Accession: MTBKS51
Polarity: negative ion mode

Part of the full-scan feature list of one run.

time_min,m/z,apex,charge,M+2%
17.16,139.944,6.1e0,-,-
17.17,803.405,3.7e1,-,-
17.17,198.865,2.0e1,-,-
17.17,114.934,1.6e1,-,-
17.17,916.487,1.1e1,-,-
17.17,917.665,1.0e1,-,-
17.17,910.523,3.7e1,-,-
17.17,485.278,2.7e1,-,-
17.17,763.374,2.6e1,-,-
17.17,611.424,1.3e1,-,-
17.17,905.446,1.2e1,-,-
17.17,150.891,1.2e1,-,-
17.17,368.985,1.0e1,-,-
17.17,885.471,8.1e0,-,-
17.18,925.245,2.4e1,-,-
17.18,184.866,2.1e1,-,-
17.18,700.503,1.9e1,-,-
17.18,760.609,1.7e1,-,-
17.18,639.467,1.1e1,-,-
17.20,527.434,3.4e1,-,-
17.20,903.471,5.5e0,-,-
17.21,135.896,3.6e1,-,-
17.21,137.895,1.4e1,-,-
17.21,202.853,1.3e1,-,-
17.21,645.524,1.2e1,-,-
17.21,804.413,1.1e1,-,-
17.21,821.466,7.1e0,-,-
17.22,654.517,1.1e1,-,-
17.22,160.846,1.0e1,-,-
17.22,425.104,6.1e0,-,-
17.23,709.552,2.8e1,-,-
17.23,797.546,2.1e1,-,-
17.23,711.507,1.6e1,-,-
17.23,761.631,9.1e0,-,-
17.23,779.389,6.1e0,-,-
17.23,838.464,7.1e0,-,-
17.24,763.370,1.5e1,-,-
17.24,693.510,9.1e0,-,-
17.25,114.937,1.1e1,-,-
17.25,219.827,1.0e1,-,-
17.25,715.209,1.0e1,-,-
17.25,132.995,9.1e0,-,-
17.27,803.396,2.3e1,-,-
17.27,937.561,1.0e1,-,-
17.28,759.612,2.9e1,-,-
17.28,236.815,2.3e1,-,-
17.28,829.446,2.1e1,-,-
17.28,837.415,7.1e0,-,-
17.29,466.335,4.1e1,-,-
17.29,182.986,1.3e1,-,-
17.29,714.198,1.2e1,-,-
17.30,727.476,7.1e0,-,-
17.31,711.517,1.4e1,-,-
17.32,349.224,1.6e1,-,-
17.32,120.900,1.5e1,-,-
17.32,132.989,8.1e0,-,-
17.32,145.926,8.1e0,-,-
17.32,118.930,7.8e0,-,-
17.33,485.278,3.2e1,-,-
17.33,125.926,1.9e1,-,-
17.33,198.863,1.0e1,-,-
17.33,845.494,8.1e0,-,-
17.34,695.526,2.4e1,-,-
17.34,763.594,1.7e1,-,-
17.34,184.864,1.7e1,-,-
17.35,869.500,2.3e1,-,-
17.36,132.901,2.0e1,-,-
17.37,102.932,1.4e1,-,-
17.38,118.901,2.9e1,-,-
17.38,682.518,1.7e1,-,-
17.38,486.279,1.4e1,-,-
17.38,293.179,1.3e1,-,-
17.39,909.506,1.9e1,-,-
17.39,312.837,1.1e1,-,-
17.39,796.579,7.1e0,-,-
17.39,479.335,3.4e1,-,-
17.39,925.233,2.8e1,-,-
17.40,759.606,3.0e1,-,-
17.40,466.334,2.3e1,-,-
17.40,685.506,1.3e1,-,-
17.40,653.477,1.3e1,-,-
17.40,1001.249,9.1e0,-,-
17.41,870.495,7.1e0,-,-
17.41,740.365,5.1e0,-,-
17.42,485.283,3.6e1,-,-
17.42,785.473,3.2e1,-,-
17.42,466.340,3.0e1,-,-
17.42,452.348,2.6e1,-,-
17.42,137.891,1.7e1,-,-
17.42,761.615,1.0e1,-,-
17.42,197.854,9.1e0,-,-
17.42,132.869,9.1e0,-,-
17.43,843.437,1.1e1,-,-
17.43,805.190,4.1e0,-,-
17.44,682.414,2.5e1,-,-
17.44,681.545,1.8e1,-,-
17.44,714.184,1.5e1,-,-
17.45,135.896,3.8e1,-,-
17.45,118.929,8.3e0,-,-
17.46,482.330,1.8e1,-,-
17.46,102.933,1.5e1,-,-
17.47,743.420,4.0e1,1,-
17.47,784.443,3.4e1,-,-
17.47,263.162,3.0e1,-,-
17.47,915.656,2.6e1,-,-
17.47,601.328,2.4e1,-,-
17.47,887.641,1.7e1,-,-
17.47,125.928,1.3e1,-,-
17.48,145.924,1.0e1,-,-
17.48,113.988,7.1e0,-,-
17.49,805.407,2.6e1,-,-
17.49,873.442,2.0e1,-,-
17.49,838.531,1.3e1,-,-
17.49,754.431,1.3e1,-,-
17.50,682.407,2.8e1,-,-
17.50,961.632,1.1e1,-,-
17.50,137.897,1.7e1,-,-
17.50,779.399,1.3e1,-,-
17.50,692.557,1.2e1,-,-
17.51,807.626,3.3e1,-,-
17.51,485.272,3.2e1,-,-
17.52,1029.583,1.7e1,-,-
17.52,182.990,1.5e1,-,-
17.54,118.899,2.8e1,-,-
17.54,132.907,2.1e1,-,-
17.54,983.606,1.5e1,-,-
17.54,714.204,1.4e1,-,-
17.55,201.857,2.7e1,-,-
17.55,711.512,1.8e1,-,-
17.55,220.823,1.5e1,-,-
17.55,118.927,1.4e1,-,-
17.55,700.501,1.4e1,-,-
17.56,118.903,2.7e1,-,-
17.56,653.478,1.4e1,-,-
17.56,135.892,4.1e1,-,-
17.56,713.170,2.4e1,-,-
17.56,696.539,2.0e1,-,-
17.56,909.551,1.3e1,-,-
17.56,425.095,6.1e0,-,-
17.56,113.988,4.1e0,-,-
17.57,263.172,2.3e1,-,-
17.57,805.214,7.3e0,-,-
17.57,790.213,6.1e0,-,-
17.58,777.547,1.0e1,-,-
17.58,1119.837,8.1e0,-,-
17.58,755.482,5.2e0,-,-
17.59,1001.268,1.3e1,-,-
17.59,368.985,1.1e1,-,-
17.59,145.924,1.0e1,-,-
17.59,947.214,1.0e1,-,-
17.60,312.727,3.3e1,-,-
17.60,125.928,2.5e1,-,-
17.60,686.529,1.9e1,-,-
17.60,714.495,1.0e1,-,-
17.61,212.836,4.0e1,-,-
17.61,691.509,3.3e1,-,-
17.61,205.868,2.4e1,-,-
17.61,160.916,1.0e1,-,-
17.61,672.498,7.9e0,-,-
17.61,713.182,2.1e1,-,-
17.61,130.931,1.4e1,-,-
17.61,227.791,9.1e0,-,-
17.62,485.292,3.7e1,-,-
17.62,407.268,2.2e1,-,-
17.62,886.681,1.4e1,-,-
17.62,132.928,1.0e1,-,-
17.63,807.614,3.3e1,-,-
17.63,530.436,1.7e1,-,-
17.63,141.927,1.7e1,-,-
17.63,118.930,1.1e1,-,-
17.63,238.834,7.7e0,-,-
17.65,473.255,3.4e1,-,-
17.65,481.338,3.3e1,-,-
17.65,118.899,2.0e1,-,-
17.65,761.594,1.4e1,-,-
17.65,198.831,1.4e1,-,-
17.66,668.533,1.2e1,-,-
17.67,296.787,1.3e1,-,-
17.67,263.162,2.3e1,-,-
17.70,325.187,1.7e1,-,-
17.71,135.895,2.8e1,-,-
17.71,901.677,2.4e1,-,-
17.71,139.948,1.1e1,-,-
17.72,759.621,3.3e1,-,-
17.72,238.833,1.3e1,-,-
17.72,737.585,1.5e1,-,-
17.72,265.146,1.2e1,-,-
17.73,132.869,3.6e1,-,-
17.73,710.557,1.2e1,-,-
17.73,693.535,1.0e1,-,-
17.73,919.681,8.1e0,-,-
17.74,730.552,4.1e1,-,-
17.74,667.501,1.6e1,-,-
17.74,222.846,1.6e1,-,-
17.75,691.539,2.5e1,-,-
17.75,118.902,2.4e1,-,-
17.75,700.511,1.3e1,-,-
17.75,236.823,8.1e0,-,-
17.76,481.336,3.1e1,-,-
17.76,681.512,2.1e1,-,-
17.77,731.558,2.3e1,-,-
17.77,225.797,1.5e1,-,-
17.77,916.675,1.5e1,-,-
17.78,683.505,3.8e1,-,-
17.78,485.286,3.4e1,-,-
17.78,137.891,1.4e1,-,-
17.79,120.896,1.1e1,-,-
17.86,157.862,2.2e1,-,-
17.89,129.872,3.4e1,-,-
17.89,118.899,2.0e1,-,-
17.89,159.859,1.9e1,-,-
17.90,179.840,2.6e1,-,-
17.91,100.929,3.2e1,-,-
17.92,527.677,2.7e1,-,-
17.92,142.944,1.3e1,-,-
17.93,252.833,3.5e1,-,-
17.93,208.839,3.0e1,-,-
17.93,135.903,3.0e1,-,-
17.93,628.616,2.6e1,-,-
17.93,184.871,1.6e1,-,-
17.93,291.799,1.5e1,-,-
17.94,648.611,2.9e1,-,-
17.94,115.921,2.4e1,-,-
17.94,706.601,2.9e1,-,-
17.94,347.798,2.5e1,-,-
17.95,654.636,3.8e1,-,-
17.95,100.934,2.8e1,-,-
17.95,138.904,2.6e1,-,-
17.95,377.791,2.2e1,-,-
17.95,517.686,1.9e1,-,-
17.95,130.889,1.5e1,-,-
17.96,459.747,3.6e1,-,-
17.96,601.719,1.3e1,-,-
17.97,103.920,3.7e1,-,-
17.97,134.869,3.4e1,-,-
17.97,182.892,3.3e1,-,-
17.97,613.686,3.0e1,-,-
17.97,689.605,1.9e1,-,-
17.98,638.631,3.0e1,-,-
17.98,572.691,3.0e1,-,-
17.98,535.699,2.8e1,-,-
17.98,378.777,2.4e1,-,-
17.98,388.784,1.5e1,-,-
17.98,872.495,1.5e1,-,-
17.98,132.869,1.1e1,-,-
17.99,319.800,1.6e1,-,-
18.00,537.714,4.0e1,-,-
18.00,718.608,2.4e1,-,-
18.00,515.689,2.3e1,-,-
18.00,685.642,2.0e1,-,-
18.00,669.642,1.8e1,-,-
18.00,584.681,1.5e1,-,-
18.00,671.636,3.9e1,-,-
18.00,336.864,3.4e1,-,-
18.00,219.875,2.0e1,-,-
18.00,333.785,1.7e1,-,-
18.01,755.557,2.5e1,-,-
18.01,459.754,2.2e1,-,-
18.01,129.882,1.9e1,-,-
18.01,558.690,1.6e1,-,-
18.01,672.622,1.6e1,-,-
18.01,146.887,1.3e1,-,-
18.02,763.557,1.5e1,-,-
18.02,380.791,1.3e1,-,-
18.03,303.868,1.7e1,-,-
18.03,542.725,1.2e1,-,-
18.03,348.802,7.5e0,-,-
18.04,336.855,4.0e1,-,-
18.04,375.791,1.5e1,-,-
18.04,756.556,1.5e1,-,-
18.05,716.629,4.0e1,-,-
18.05,720.611,1.8e1,-,-
18.05,693.596,1.6e1,-,-
18.05,171.878,1.2e1,-,-
18.05,765.538,9.1e0,-,-
18.05,114.944,9.1e0,-,-
18.05,297.819,2.7e1,-,-
18.05,703.648,2.3e1,-,-
18.05,347.793,2.2e1,-,-
18.05,219.869,2.0e1,-,-
18.05,769.552,2.0e1,-,-
18.05,760.570,1.5e1,-,-
18.05,162.933,1.5e1,-,-
18.05,845.530,1.4e1,-,-
18.05,147.943,1.1e1,-,-
18.06,535.709,1.5e1,-,-
18.06,606.658,1.5e1,-,-
18.06,260.871,1.3e1,-,-
18.06,700.628,1.2e1,-,-
18.07,467.783,2.4e1,-,-
18.07,761.606,1.6e1,-,-
18.07,753.573,1.5e1,-,-
18.07,559.678,9.1e0,-,-
18.08,525.711,3.7e1,-,-
18.08,334.787,3.6e1,-,-
18.08,554.717,2.2e1,-,-
18.08,435.718,1.7e1,-,-
18.09,174.875,3.9e1,-,-
18.09,480.714,2.3e1,-,-
18.09,512.735,1.7e1,-,-
18.09,207.835,1.3e1,-,-
18.09,365.789,1.1e1,-,-
18.09,150.912,9.1e0,-,-
18.09,328.827,7.1e0,-,-
18.10,422.774,2.0e1,-,-
18.10,703.615,1.6e1,-,-
18.10,804.568,1.1e1,-,-
18.10,651.642,1.0e1,-,-
18.10,538.745,8.1e0,-,-
18.10,715.612,6.1e0,-,-
18.10,424.776,3.6e1,-,-
18.10,480.726,2.2e1,-,-
18.10,492.725,1.8e1,-,-
18.10,730.580,1.3e1,-,-
18.10,395.774,1.0e1,-,-
18.10,443.770,8.1e0,-,-
18.11,497.720,1.3e1,-,-
18.11,727.587,8.1e0,-,-
18.11,494.714,7.9e0,-,-
18.12,497.729,1.0e1,-,-
18.12,542.734,9.1e0,-,-
18.13,525.717,2.9e1,-,-
18.13,420.792,2.6e1,-,-
18.13,566.703,1.4e1,-,-
18.13,560.669,1.0e1,-,-
18.13,278.853,1.0e1,-,-
18.13,146.881,9.1e0,-,-
18.14,264.868,1.3e1,-,-
18.14,681.619,9.1e0,-,-
18.14,577.658,6.1e0,-,-
18.15,294.831,1.2e1,-,-
18.16,100.953,1.3e1,-,-
18.16,724.663,5.3e0,-,-
18.16,716.644,1.9e1,-,-
18.16,654.641,1.8e1,-,-
18.16,105.936,1.0e1,-,-
18.17,152.897,3.0e1,-,-
18.17,178.982,8.1e0,-,-
18.17,369.746,7.1e0,-,-
18.18,469.785,3.0e1,-,-
18.18,453.778,2.9e1,-,-
18.18,183.016,1.2e1,-,-
18.18,624.656,6.1e0,-,-
18.18,839.528,5.1e0,-,-
18.18,147.935,5.1e0,-,-
18.19,278.847,9.0e0,-,-
18.19,572.640,4.7e0,-,-
18.20,118.990,4.1e0,-,-
18.21,319.806,8.1e0,-,-
18.21,336.852,1.9e1,-,-
18.21,496.732,1.4e1,-,-
18.21,543.703,1.1e1,-,-
18.21,180.898,1.1e1,-,-
18.21,529.720,8.1e0,-,-
18.21,252.835,7.1e0,-,-
18.21,528.694,6.1e0,-,-
18.22,174.877,3.4e1,-,-
18.22,134.986,1.0e1,-,-
18.22,132.866,5.9e0,-,-
18.23,171.874,9.1e0,-,-
18.24,469.777,2.2e1,-,-
18.25,541.714,2.1e1,-,-
18.25,398.741,6.1e0,-,-
18.26,136.909,1.3e1,-,-
18.26,118.994,6.1e0,-,-
18.26,455.775,4.7e0,-,-
18.27,613.659,8.1e0,-,-
18.27,322.827,5.1e0,-,-
18.27,116.931,1.8e1,-,-
18.27,103.923,1.3e1,-,-
18.27,261.868,9.5e0,-,-
18.27,537.706,8.3e0,-,-
18.27,250.848,6.1e0,-,-
18.27,136.872,4.1e0,-,-
18.27,627.642,4.1e0,-,-
18.28,129.880,8.1e0,-,-
18.28,539.724,8.1e0,-,-
18.29,335.792,1.1e1,-,-
18.29,554.713,7.1e0,-,-
18.29,158.885,3.0e0,-,-
18.30,229.018,1.0e1,-,-
18.31,117.930,7.1e0,-,-
18.31,115.921,5.1e0,-,-
18.31,435.707,5.1e0,-,-
18.32,352.852,2.4e1,-,-
18.32,100.935,1.0e1,-,-
18.32,572.703,9.1e0,-,-
18.32,219.849,4.4e0,-,-
18.32,174.881,2.2e1,-,-
18.33,424.787,1.2e1,-,-
18.34,379.777,8.1e0,-,-
18.34,457.770,5.6e0,-,-
18.35,486.703,4.1e0,-,-
18.36,570.711,1.8e1,-,-
18.36,159.890,7.1e0,-,-
18.37,174.876,2.3e1,-,-
18.37,118.940,7.1e0,-,-
18.37,135.903,3.0e0,-,-
18.37,227.798,3.0e0,-,-
18.38,183.012,1.9e1,-,-
